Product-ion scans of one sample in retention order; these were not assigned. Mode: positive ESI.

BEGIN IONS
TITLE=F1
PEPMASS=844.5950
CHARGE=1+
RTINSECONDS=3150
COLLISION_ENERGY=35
267.3277 14
359.1779 14
361.1210 37
363.4019 19
537.6979 28
557.7638 11
621.4248 13
647.9409 15
665.2844 100
666.5044 37
734.5699 11
759.7086 12
784.6491 20
810.3647 11
END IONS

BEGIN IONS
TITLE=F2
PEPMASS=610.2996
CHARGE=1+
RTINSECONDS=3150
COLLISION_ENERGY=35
547.3052 2
549.3249 100
550.2850 62
551.2911 4
577.2583 6
578.3354 4
END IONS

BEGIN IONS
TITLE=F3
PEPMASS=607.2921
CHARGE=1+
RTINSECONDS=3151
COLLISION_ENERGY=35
547.3156 100
548.3522 40
549.2947 23
575.1956 5
576.3802 2
579.3214 3
END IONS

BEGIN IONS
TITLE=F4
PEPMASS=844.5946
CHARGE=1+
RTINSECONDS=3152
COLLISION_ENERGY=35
285.1686 6
361.3414 30
363.3040 10
459.1439 6
567.4781 7
573.6636 11
581.2344 15
584.5670 7
647.3821 13
665.4445 100
773.5677 14
794.3192 8
825.6491 6
827.4952 7
END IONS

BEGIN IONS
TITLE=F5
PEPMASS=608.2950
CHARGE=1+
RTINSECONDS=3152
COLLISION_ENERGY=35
547.3135 100
548.2952 36
549.3614 17
575.3170 6
576.3606 2
579.3380 3
END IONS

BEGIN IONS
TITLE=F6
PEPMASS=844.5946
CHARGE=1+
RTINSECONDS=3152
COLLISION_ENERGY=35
360.8569 43
476.3149 20
574.5370 25
611.3296 17
629.5261 13
641.0165 13
665.4791 100
666.5344 88
740.2177 19
802.5668 30
809.0604 22
810.2213 21
826.6622 57
828.1700 22
END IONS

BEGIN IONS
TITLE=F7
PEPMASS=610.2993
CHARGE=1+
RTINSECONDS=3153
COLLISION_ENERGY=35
547.3615 3
548.6998 9
549.3215 100
550.3522 58
551.3436 2
577.3297 7
578.3011 3
580.3211 2
END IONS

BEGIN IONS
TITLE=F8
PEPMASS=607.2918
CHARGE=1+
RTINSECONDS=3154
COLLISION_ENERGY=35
547.3765 100
548.3269 33
549.3069 14
575.2980 6
576.3425 2
579.3537 3
END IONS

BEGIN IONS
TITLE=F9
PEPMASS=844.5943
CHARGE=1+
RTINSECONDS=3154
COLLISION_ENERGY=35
287.2950 8
313.2736 10
361.2220 38
363.1624 6
391.3472 5
431.4068 9
524.2388 7
573.5731 5
647.4745 13
665.4770 100
701.2772 6
799.6037 6
809.2591 23
827.2371 12
END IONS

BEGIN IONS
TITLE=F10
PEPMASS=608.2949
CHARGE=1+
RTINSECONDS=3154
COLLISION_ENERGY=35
547.3345 100
548.2913 36
549.3483 20
575.2786 5
576.3183 2
579.3564 3
END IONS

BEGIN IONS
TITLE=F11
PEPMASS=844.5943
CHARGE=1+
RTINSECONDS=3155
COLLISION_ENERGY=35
269.2236 28
301.2626 18
361.3350 51
363.4052 18
417.4496 15
441.1523 14
477.6774 20
483.1603 19
600.5231 19
665.4365 100
666.4456 61
797.3061 14
825.7422 21
827.5189 24
END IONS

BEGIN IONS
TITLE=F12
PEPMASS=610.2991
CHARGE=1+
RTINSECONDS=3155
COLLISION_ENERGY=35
547.4127 2
549.3759 100
550.3333 39
577.3240 5
578.3190 3
END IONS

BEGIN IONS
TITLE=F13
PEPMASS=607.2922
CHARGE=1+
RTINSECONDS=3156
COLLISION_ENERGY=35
547.3320 100
548.3338 38
549.3234 13
575.2771 5
576.3677 2
579.3661 3
END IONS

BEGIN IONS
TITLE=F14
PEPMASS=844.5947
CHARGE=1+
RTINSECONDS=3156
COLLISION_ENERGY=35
269.1469 13
287.3287 8
361.2318 47
437.3052 9
555.6915 11
561.6337 7
573.5902 9
647.4380 29
664.7513 7
665.4860 100
713.6736 8
791.8757 10
808.9357 20
827.0256 9
END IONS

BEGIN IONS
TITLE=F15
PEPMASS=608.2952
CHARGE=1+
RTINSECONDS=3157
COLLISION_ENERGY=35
547.2961 100
548.3590 41
549.3018 21
575.3256 5
576.2866 3
579.3160 3
END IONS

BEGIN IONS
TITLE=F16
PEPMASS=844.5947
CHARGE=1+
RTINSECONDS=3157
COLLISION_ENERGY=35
287.2055 42
382.1851 31
393.4543 29
431.3862 34
487.3614 43
543.5061 25
648.7136 46
665.6162 100
666.5234 83
782.6198 38
810.5305 45
826.7567 50
827.7730 37
828.3866 37
END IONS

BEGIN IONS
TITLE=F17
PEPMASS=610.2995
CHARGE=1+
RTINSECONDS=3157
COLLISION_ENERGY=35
547.3892 3
549.2985 100
550.3453 65
551.3188 6
577.3082 5
578.3300 4
END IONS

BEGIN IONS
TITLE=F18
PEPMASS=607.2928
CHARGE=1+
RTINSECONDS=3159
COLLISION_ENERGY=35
547.3315 100
548.3460 37
549.3919 9
575.3160 5
576.3598 2
579.3736 3
END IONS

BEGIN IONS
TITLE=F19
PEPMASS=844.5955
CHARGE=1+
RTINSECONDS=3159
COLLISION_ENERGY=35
269.0663 14
283.2256 8
293.3096 7
361.3543 67
523.2523 9
527.4194 7
573.7870 7
646.9687 8
647.6396 13
665.3854 100
791.5054 7
809.1907 20
825.7587 15
826.5638 8
END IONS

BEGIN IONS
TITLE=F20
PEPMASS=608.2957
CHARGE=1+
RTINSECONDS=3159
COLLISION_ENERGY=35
547.3824 100
548.3215 36
549.3113 16
575.2591 5
576.3256 2
579.3641 2
END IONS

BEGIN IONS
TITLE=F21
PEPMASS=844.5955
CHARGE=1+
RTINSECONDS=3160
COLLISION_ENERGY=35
379.1876 61
525.4989 43
629.3649 59
665.3069 51
666.2113 73
666.9334 52
792.5843 72
809.2223 40
809.8615 61
811.4943 37
814.4016 39
826.2825 40
827.2643 100
828.3339 99
END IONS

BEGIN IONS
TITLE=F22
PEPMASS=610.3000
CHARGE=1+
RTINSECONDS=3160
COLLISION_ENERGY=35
547.4271 3
549.2785 100
550.3430 53
551.3191 2
577.3434 6
578.3086 3
580.3999 2
END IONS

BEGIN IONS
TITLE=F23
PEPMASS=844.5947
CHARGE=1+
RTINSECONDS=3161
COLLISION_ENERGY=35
351.3849 9
359.1286 7
361.3834 58
471.1836 12
483.2886 7
523.1910 13
555.7652 8
573.3771 8
647.4730 12
665.5143 100
791.4300 6
809.1994 21
825.9355 6
827.1449 14
END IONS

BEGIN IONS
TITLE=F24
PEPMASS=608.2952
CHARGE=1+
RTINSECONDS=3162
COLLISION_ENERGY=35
547.3348 100
548.3462 39
549.3342 24
575.3574 6
576.3819 2
579.3588 2
END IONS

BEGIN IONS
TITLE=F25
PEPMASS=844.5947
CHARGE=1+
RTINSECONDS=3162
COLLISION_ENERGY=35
362.1057 47
362.7654 28
520.5708 18
538.7065 35
600.6375 31
648.5706 20
665.4360 30
666.6622 100
672.3973 22
761.4406 25
810.1518 46
814.1566 21
817.8555 18
827.5019 61
END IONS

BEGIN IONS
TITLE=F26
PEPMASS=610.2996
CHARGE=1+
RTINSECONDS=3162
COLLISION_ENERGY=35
547.3783 3
549.3259 100
550.2994 53
551.2452 3
577.3050 6
578.3185 4
580.2897 2
END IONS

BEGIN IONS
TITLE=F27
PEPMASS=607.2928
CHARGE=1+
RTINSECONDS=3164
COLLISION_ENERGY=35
547.3387 100
548.2905 35
549.3403 9
575.3011 5
576.3398 2
579.3669 2
END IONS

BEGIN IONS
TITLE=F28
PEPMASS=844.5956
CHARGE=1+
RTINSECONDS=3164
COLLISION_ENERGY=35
339.1386 5
361.3286 53
441.0659 6
489.2552 6
491.7545 17
523.4044 9
603.5186 6
644.3597 5
647.5430 16
665.4022 100
775.6671 12
809.3833 28
826.3096 8
827.1158 13
END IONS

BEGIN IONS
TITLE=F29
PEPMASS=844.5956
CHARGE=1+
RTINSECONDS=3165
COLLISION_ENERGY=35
300.2901 19
327.1582 23
353.3246 22
361.3760 54
362.4131 20
382.3734 19
536.5206 26
564.7530 17
591.5729 18
665.2968 96
666.5318 100
778.2947 16
825.2824 15
827.5281 20
END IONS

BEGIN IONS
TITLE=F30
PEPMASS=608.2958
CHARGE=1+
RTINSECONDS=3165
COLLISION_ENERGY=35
547.3290 100
548.3015 38
549.3408 22
575.2866 5
576.3487 2
579.3277 3
END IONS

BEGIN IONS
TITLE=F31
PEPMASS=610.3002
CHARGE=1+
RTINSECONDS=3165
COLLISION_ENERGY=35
475.3101 2
547.3727 2
549.2812 100
550.3363 75
551.4504 4
577.2769 6
578.2678 4
579.3942 2
580.2982 2
END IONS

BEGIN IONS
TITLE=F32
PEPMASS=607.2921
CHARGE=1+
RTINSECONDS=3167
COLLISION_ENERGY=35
547.2780 100
548.3393 39
549.3204 19
575.2685 5
576.3060 3
579.3544 3
END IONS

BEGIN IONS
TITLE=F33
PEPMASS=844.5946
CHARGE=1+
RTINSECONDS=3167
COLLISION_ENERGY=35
269.3261 9
285.1177 13
287.1669 14
361.3196 98
363.2523 27
466.5421 11
490.5229 12
555.8176 14
573.4967 14
587.4775 12
665.4044 100
809.0984 21
825.4611 16
827.4976 9
END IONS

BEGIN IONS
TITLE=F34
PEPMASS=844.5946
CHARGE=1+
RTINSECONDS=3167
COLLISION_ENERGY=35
361.4258 37
362.2919 13
443.5018 14
574.3430 16
647.6345 12
665.5383 100
795.1113 19
799.7230 12
809.2682 23
810.2220 28
825.1693 22
825.8034 12
826.8452 32
827.8875 21
END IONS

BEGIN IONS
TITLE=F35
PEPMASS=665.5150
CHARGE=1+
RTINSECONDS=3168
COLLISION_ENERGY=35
269.2344 7
285.2531 8
287.3477 8
361.2899 14
363.2687 13
552.1968 7
553.3802 13
555.5076 17
573.5421 55
581.3071 7
591.3223 8
608.5347 9
609.4195 29
647.5001 100
END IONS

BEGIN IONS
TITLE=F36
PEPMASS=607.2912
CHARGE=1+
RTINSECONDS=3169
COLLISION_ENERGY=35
473.3610 2
547.3066 100
548.3365 38
549.3365 8
575.3318 6
576.3106 2
579.3303 3
END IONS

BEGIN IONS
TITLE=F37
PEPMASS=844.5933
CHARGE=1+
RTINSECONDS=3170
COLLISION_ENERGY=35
323.1336 8
361.3194 70
363.2775 18
555.4191 7
573.3098 13
581.4714 7
647.8351 25
665.5893 100
783.6638 9
791.5281 8
792.6723 7
809.0098 15
809.6143 7
827.3074 10
END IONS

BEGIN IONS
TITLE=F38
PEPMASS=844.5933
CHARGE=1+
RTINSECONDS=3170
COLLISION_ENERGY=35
317.1408 14
361.3770 100
362.2423 20
506.4258 20
556.5617 14
588.8294 39
648.7148 13
665.4324 77
666.4258 62
759.4905 17
791.6946 15
810.1063 35
826.2121 16
827.5920 21
END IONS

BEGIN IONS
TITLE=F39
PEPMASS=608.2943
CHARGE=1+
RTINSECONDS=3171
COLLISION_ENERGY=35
547.3378 100
548.3341 40
549.2897 23
575.2263 6
579.3494 3
END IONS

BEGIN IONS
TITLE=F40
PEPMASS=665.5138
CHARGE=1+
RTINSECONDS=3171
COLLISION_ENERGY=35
287.3370 13
359.3151 8
361.2745 14
363.3475 13
552.4367 8
553.3455 18
555.4159 19
573.5108 62
581.4774 11
591.3939 9
607.5153 11
608.2994 25
609.3293 54
647.4183 100
END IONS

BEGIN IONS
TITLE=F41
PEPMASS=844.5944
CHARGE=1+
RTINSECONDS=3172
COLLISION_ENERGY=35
269.2311 6
271.2233 3
285.2846 2
287.2525 5
359.3560 4
361.3015 61
363.3934 7
523.1649 5
555.4926 5
573.4924 9
647.4892 14
665.4213 100
809.2985 11
827.4264 4
END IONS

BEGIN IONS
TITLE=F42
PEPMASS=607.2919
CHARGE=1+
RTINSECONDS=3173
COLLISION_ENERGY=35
547.2914 100
548.3427 16
575.3544 6
579.3090 2
END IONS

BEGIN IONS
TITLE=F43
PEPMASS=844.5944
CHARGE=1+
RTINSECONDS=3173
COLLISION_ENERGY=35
361.2813 78
375.3916 18
405.3223 23
495.4888 19
574.4604 18
589.4860 51
647.5949 30
665.4682 97
666.5346 100
693.2392 17
757.2384 18
810.4089 38
825.1732 19
827.4487 29
END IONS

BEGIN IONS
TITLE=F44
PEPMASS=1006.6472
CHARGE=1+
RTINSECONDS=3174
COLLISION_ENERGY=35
468.3951 38
518.3290 36
588.5316 39
631.2802 100
700.5085 38
779.7158 51
883.1633 56
892.3998 42
905.6128 70
917.8906 47
924.4224 40
925.7734 48
931.6693 47
970.0020 79
END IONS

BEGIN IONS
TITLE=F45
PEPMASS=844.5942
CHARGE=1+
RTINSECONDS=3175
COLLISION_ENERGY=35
269.3291 5
285.2286 3
287.2905 6
359.3260 4
361.2557 61
363.1708 8
523.2299 5
555.4589 4
573.4570 8
647.4417 16
665.4475 100
809.2978 12
826.4326 2
827.3189 4
END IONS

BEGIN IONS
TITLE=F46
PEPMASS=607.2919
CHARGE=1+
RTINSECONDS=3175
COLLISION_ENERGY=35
547.3493 100
548.3138 18
575.2822 5
579.3984 3
END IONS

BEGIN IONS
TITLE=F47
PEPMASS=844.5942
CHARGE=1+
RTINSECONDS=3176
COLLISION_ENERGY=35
362.2140 34
401.1989 34
402.2838 30
403.0468 50
446.4180 29
566.4166 46
588.2737 34
665.6921 45
666.8031 41
785.7414 33
794.2587 39
800.6317 100
810.4472 51
827.3293 50
END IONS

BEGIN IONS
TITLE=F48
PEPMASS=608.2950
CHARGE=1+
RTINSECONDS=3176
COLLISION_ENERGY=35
547.3400 100
548.3240 37
549.3072 17
575.3240 6
576.2302 2
579.2769 3
END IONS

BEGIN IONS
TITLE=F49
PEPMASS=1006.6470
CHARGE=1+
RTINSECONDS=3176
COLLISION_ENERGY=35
346.2545 28
569.7310 22
605.4211 16
661.5646 17
665.5232 38
682.4574 19
759.6434 23
787.4045 19
886.6749 30
899.6997 40
933.8599 15
934.8113 35
939.5189 46
988.2905 100
END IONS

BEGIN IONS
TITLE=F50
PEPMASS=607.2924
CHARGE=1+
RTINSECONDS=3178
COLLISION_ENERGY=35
547.2955 100
548.3472 37
549.3322 14
575.3154 5
576.2836 2
579.3262 4
END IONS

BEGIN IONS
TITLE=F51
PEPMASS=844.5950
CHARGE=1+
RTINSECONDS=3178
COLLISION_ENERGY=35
361.0453 38
363.1815 16
539.5044 12
647.5109 22
665.5370 100
703.3757 15
744.7442 17
752.6206 12
786.7778 15
799.4150 34
809.3459 42
825.5621 15
826.9808 13
827.7451 19
END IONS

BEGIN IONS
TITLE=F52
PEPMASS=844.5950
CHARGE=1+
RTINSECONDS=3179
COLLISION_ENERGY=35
361.0094 41
556.4382 34
574.6992 40
589.3183 40
592.3036 41
655.2739 35
665.5241 40
666.3558 76
784.0385 47
787.4813 39
807.6016 30
810.4614 71
819.0275 62
828.0108 100
END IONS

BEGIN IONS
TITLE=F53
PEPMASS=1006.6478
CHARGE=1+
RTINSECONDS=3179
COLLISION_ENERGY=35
433.5054 35
501.5173 36
643.6059 37
664.9938 34
683.7451 33
702.9260 31
709.6287 100
750.5115 37
772.4277 65
861.5582 35
863.8947 45
917.5277 63
928.4545 38
938.5699 76
END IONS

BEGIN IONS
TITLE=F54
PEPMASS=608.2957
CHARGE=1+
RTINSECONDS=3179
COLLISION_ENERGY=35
547.3439 100
548.2696 43
549.3085 29
575.2796 6
576.3258 3
577.3943 2
579.3620 4
END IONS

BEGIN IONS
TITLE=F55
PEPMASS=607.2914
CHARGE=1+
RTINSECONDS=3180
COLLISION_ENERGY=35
461.3323 2
547.3036 100
548.3453 36
549.3029 14
575.4069 5
579.3127 3
END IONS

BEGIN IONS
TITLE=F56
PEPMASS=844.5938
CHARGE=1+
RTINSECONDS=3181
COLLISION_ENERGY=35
315.2894 11
361.2310 85
539.2418 12
580.8515 12
589.3829 17
647.4544 21
665.3762 100
666.0737 30
795.0325 30
799.8686 13
809.1734 27
825.6112 10
826.7545 13
827.4319 17
END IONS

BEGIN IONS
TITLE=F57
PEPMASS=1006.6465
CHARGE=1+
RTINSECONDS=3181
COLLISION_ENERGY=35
305.2145 34
383.4381 45
405.4581 42
601.3530 46
623.6213 56
674.4688 52
697.6998 31
825.8616 84
896.6016 32
901.9491 35
920.3337 100
947.9789 71
959.4126 33
971.0850 45
END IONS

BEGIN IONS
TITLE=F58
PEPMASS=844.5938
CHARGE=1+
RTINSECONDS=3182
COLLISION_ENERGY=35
349.3750 22
361.2731 37
447.3806 26
532.7097 25
551.7930 23
623.5609 24
631.8578 21
666.3804 100
775.6002 37
799.2925 57
801.6974 28
810.5104 98
826.7807 44
827.5880 89
END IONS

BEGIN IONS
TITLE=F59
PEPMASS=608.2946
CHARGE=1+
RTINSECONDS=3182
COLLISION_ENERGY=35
547.3347 100
548.3474 44
549.3263 28
575.2870 6
576.2713 3
579.3268 4
END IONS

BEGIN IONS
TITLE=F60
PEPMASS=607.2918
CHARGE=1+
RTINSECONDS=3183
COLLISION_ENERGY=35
547.3738 100
548.3283 33
549.2820 11
575.2230 5
576.3196 2
579.3204 4
END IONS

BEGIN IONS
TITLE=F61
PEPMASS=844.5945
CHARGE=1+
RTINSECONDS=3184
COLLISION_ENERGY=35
295.2064 27
359.2027 45
361.3209 87
422.4266 37
509.0679 27
555.5088 45
565.5016 29
567.0813 28
613.6248 27
647.3986 36
652.8627 35
665.5242 100
799.2454 73
809.2144 25
END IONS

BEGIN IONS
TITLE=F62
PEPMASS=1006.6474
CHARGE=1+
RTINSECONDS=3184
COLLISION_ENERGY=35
361.0093 20
543.5680 25
675.4353 26
689.6401 31
691.5980 33
699.4125 23
701.4835 33
712.1843 27
808.9854 46
809.8977 25
920.0205 53
938.2915 40
945.9519 22
987.8618 100
END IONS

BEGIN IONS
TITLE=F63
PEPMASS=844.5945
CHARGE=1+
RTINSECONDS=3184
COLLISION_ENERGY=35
361.3420 57
489.4609 22
539.4813 21
555.2599 25
573.7885 29
603.4622 25
666.4001 43
701.8687 31
743.0703 21
744.3163 38
800.1469 60
810.3841 61
825.6090 33
827.6217 100
END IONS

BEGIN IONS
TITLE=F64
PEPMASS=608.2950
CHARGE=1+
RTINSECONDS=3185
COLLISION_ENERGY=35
547.3151 100
548.3391 46
549.3236 32
575.2486 5
576.3123 3
577.3347 2
579.3027 4
580.3022 2
END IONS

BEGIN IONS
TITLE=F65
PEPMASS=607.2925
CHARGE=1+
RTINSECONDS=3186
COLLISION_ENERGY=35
293.2458 2
473.3447 2
547.3094 100
548.2968 39
549.3347 14
575.3640 7
576.3773 3
579.3839 4
END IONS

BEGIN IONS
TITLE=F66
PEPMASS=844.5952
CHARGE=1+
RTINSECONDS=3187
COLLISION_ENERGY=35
361.1995 21
501.7740 11
522.9989 22
573.3243 16
587.3868 13
627.6406 16
647.6529 22
665.4898 42
786.0062 18
791.1053 30
797.9151 22
799.3508 100
809.1529 36
815.4917 11
END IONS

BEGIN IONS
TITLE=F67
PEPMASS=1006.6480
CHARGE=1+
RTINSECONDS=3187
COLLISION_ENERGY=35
355.3810 100
593.3378 45
630.0287 59
655.2552 47
663.3108 44
665.4927 74
678.7063 48
709.8087 59
749.2336 52
774.6196 54
786.2723 46
842.7300 47
891.5065 47
959.7881 60
END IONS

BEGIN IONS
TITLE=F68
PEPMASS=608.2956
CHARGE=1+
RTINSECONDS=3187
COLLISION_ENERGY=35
547.3318 100
548.2769 44
549.4313 33
575.2919 6
576.3569 3
577.3716 2
579.3854 4
580.2758 2
END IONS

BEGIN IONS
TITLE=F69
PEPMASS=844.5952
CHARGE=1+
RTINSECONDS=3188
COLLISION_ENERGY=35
360.9781 35
579.2974 19
630.2116 19
666.3081 21
667.1928 26
689.1434 19
705.0115 19
707.4879 19
785.5480 20
796.1368 25
799.5824 72
800.5319 100
809.8647 32
813.1302 34
END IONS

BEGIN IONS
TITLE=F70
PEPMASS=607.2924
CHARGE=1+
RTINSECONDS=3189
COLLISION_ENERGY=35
293.2310 3
473.3380 2
547.3130 100
548.3642 36
549.3046 23
575.3372 5
579.3051 3
589.4014 2
END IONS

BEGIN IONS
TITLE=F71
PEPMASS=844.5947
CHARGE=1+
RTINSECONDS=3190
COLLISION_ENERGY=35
361.3022 64
459.3780 42
531.2576 66
549.4991 42
587.4986 48
647.7187 42
665.4595 100
729.5203 39
770.3776 51
795.7216 37
799.4777 61
804.8597 38
823.6652 37
825.8079 44
END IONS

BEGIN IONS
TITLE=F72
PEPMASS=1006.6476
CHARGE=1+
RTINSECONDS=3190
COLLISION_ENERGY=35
299.2482 96
407.3052 49
589.2020 83
590.7973 60
627.6210 65
682.2090 53
685.7130 44
694.7078 76
695.6187 100
701.4022 46
937.4362 53
957.4138 77
958.2051 87
961.7639 95
END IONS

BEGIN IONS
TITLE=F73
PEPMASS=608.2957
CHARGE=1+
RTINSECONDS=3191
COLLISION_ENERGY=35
473.2360 2
547.3604 100
548.3281 55
549.3022 45
575.3268 7
576.3188 3
577.3151 3
579.3417 5
580.3947 2
END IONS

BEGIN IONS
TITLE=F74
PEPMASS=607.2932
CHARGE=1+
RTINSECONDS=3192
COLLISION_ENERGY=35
293.3096 4
461.3477 2
473.3993 3
547.2899 100
548.3272 37
549.3705 15
575.2458 7
579.3334 3
END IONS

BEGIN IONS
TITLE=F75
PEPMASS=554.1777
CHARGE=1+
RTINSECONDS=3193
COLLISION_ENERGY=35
287.0016 27
327.2458 13
341.3833 16
355.2511 10
369.0651 12
370.9448 91
504.0722 15
505.0765 21
509.5520 11
518.8830 35
522.3171 16
535.4992 100
536.5532 100
537.3215 87
END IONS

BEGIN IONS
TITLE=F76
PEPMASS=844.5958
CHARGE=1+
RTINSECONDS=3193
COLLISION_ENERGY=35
321.1594 19
361.3356 77
363.0347 17
521.2325 24
557.4117 31
618.7951 18
665.5685 25
672.6602 20
743.9464 18
755.4811 22
784.4106 36
791.6123 22
799.5211 100
825.6277 32
END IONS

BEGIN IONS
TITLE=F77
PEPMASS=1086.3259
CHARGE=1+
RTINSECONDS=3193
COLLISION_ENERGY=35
325.2253 24
327.1157 26
341.1896 40
344.6690 21
355.1334 78
355.9211 48
370.6646 26
429.0563 100
429.9460 28
445.0695 72
503.9566 22
888.0388 27
1036.9410 30
1037.8741 35
END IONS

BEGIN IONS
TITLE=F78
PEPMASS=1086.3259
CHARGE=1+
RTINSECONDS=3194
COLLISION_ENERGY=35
341.1138 16
355.1046 100
371.0764 40
429.0404 51
503.1404 19
569.1462 17
648.4302 23
661.4551 22
715.9163 23
876.1555 17
926.0638 18
974.6719 16
1036.5211 60
1043.5303 14
END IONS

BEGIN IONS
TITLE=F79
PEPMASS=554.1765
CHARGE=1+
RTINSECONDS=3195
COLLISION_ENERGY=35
355.0524 4
370.8874 100
518.9105 14
535.2140 6
536.2044 15
537.3311 3
END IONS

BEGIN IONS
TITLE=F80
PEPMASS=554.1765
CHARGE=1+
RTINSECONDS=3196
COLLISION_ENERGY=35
235.2428 7
327.2429 11
344.7742 7
370.9164 11
371.8605 20
411.3504 5
487.4572 5
506.3072 6
519.3393 15
519.9769 7
523.2597 9
534.8324 10
536.9732 100
538.0336 28
END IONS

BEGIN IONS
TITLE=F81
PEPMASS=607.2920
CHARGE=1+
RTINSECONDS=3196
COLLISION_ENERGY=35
547.2965 100
548.3394 23
575.2850 6
579.3292 4
END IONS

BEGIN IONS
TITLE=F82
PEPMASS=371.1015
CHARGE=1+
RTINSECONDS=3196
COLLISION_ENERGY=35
355.0223 100
END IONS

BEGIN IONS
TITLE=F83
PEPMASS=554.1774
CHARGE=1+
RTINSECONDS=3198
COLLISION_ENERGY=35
223.0323 2
355.1760 3
370.8837 100
518.7337 12
535.1098 4
536.0832 15
537.2405 4
END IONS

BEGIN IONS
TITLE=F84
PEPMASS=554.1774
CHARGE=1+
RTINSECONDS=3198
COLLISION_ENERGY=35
323.3900 8
327.2854 23
341.2256 28
355.0397 11
370.9415 25
371.9888 54
383.3149 14
465.5366 13
490.5246 11
505.1791 18
523.1135 21
536.6680 60
537.2728 100
538.0895 27
END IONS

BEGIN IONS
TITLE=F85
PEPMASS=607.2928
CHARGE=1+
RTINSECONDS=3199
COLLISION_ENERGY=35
547.3229 100
548.2989 22
575.2467 6
579.3007 3
END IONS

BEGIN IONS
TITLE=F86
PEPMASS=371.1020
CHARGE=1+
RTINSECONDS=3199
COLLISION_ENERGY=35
355.1163 100
END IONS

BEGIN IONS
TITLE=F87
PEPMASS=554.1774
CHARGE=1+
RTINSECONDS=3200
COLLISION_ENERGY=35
264.9376 9
327.6901 11
371.1093 40
372.0355 14
373.0176 52
467.4354 8
470.5200 8
492.2114 11
504.8236 9
520.9871 19
523.9913 9
537.2557 46
538.1492 100
539.2067 15
END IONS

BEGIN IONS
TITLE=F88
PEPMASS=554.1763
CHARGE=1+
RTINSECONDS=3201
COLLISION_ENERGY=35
355.0942 4
370.9250 100
518.9150 11
534.3474 2
535.2527 4
536.1635 16
537.2190 4
END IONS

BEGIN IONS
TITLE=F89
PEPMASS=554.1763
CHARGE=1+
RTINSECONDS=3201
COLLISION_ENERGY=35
331.1596 5
341.2222 8
355.2138 11
370.9454 13
371.9238 10
402.9677 5
421.1230 7
467.4506 4
505.3709 5
509.2997 5
519.9073 7
523.2667 6
537.0889 100
538.4225 16
END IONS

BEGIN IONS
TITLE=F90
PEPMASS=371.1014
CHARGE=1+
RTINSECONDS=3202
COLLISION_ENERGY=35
355.0608 100
END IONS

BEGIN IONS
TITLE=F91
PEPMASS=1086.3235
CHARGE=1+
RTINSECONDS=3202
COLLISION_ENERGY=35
324.9714 17
356.0735 56
358.2929 27
370.8851 26
428.7140 28
445.2580 36
446.1759 29
502.9887 22
565.3889 23
938.7344 23
944.7007 10
1026.7896 19
1037.1698 100
1068.6631 11
END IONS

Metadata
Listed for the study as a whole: Physcomitrium patens, blank sample
MS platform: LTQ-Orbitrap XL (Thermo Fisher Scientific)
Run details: treatment: 18O treatment; organism: Physcomitrium patens; strain: Gransden; tissue: gametophore
Study: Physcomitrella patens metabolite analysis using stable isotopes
